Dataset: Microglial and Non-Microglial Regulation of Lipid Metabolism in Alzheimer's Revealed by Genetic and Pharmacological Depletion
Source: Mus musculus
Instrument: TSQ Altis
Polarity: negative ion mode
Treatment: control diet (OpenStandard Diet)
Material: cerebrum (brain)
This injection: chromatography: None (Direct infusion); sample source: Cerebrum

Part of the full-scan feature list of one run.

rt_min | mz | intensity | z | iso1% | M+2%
0.29 | 631.2 | 5.2e4 | - | - | -
0.29 | 876.2 | 4.9e4 | - | - | -
0.29 | 938.8 | 4.0e4 | - | - | -
0.29 | 990.9 | 3.9e4 | - | - | -
0.31 | 749.4 | 8.4e4 | - | - | -
0.31 | 622.0 | 8.3e4 | - | - | -
0.31 | 934.9 | 7.2e4 | - | - | -
0.31 | 632.3 | 7.1e4 | - | - | -
0.31 | 651.1 | 6.7e4 | - | - | -
0.31 | 773.7 | 5.9e4 | - | - | -
0.31 | 967.2 | 5.7e4 | 1 | 86 | -
0.31 | 649.8 | 5.6e4 | - | - | -
0.31 | 905.7 | 5.5e4 | - | - | -
0.31 | 893.5 | 5.2e4 | 1 | 82 | -
0.31 | 987.3 | 5.2e4 | - | - | -
0.31 | 954.4 | 4.9e4 | - | - | -
0.31 | 877.6 | 4.6e4 | - | - | -
0.31 | 998.7 | 3.9e4 | - | - | -
0.32 | 788.1 | 1.0e5 | - | - | -
0.32 | 762.9 | 9.1e4 | - | - | -
0.32 | 782.9 | 8.8e4 | - | - | -
0.32 | 673.1 | 8.8e4 | - | - | -
0.32 | 781.0 | 8.5e4 | - | - | -
0.32 | 767.7 | 8.3e4 | - | - | -
0.32 | 638.0 | 7.7e4 | - | - | -
0.32 | 673.9 | 7.6e4 | - | - | -
0.32 | 743.9 | 6.5e4 | - | - | -
0.32 | 803.2 | 6.5e4 | - | - | -
0.32 | 689.3 | 6.3e4 | - | - | -
0.32 | 845.0 | 6.2e4 | - | - | -
0.32 | 698.1 | 5.9e4 | - | - | -
0.32 | 994.1 | 5.8e4 | 1 | 81 | -
0.32 | 947.0 | 5.2e4 | - | - | -
0.32 | 828.4 | 4.6e4 | - | - | -
0.32 | 902.1 | 4.6e4 | - | - | -
0.33 | 602.9 | 9.7e4 | - | - | -
0.33 | 695.9 | 9.2e4 | - | - | -
0.33 | 798.8 | 8.1e4 | - | - | -
0.33 | 657.2 | 7.7e4 | - | - | -
0.33 | 759.0 | 7.6e4 | - | - | -
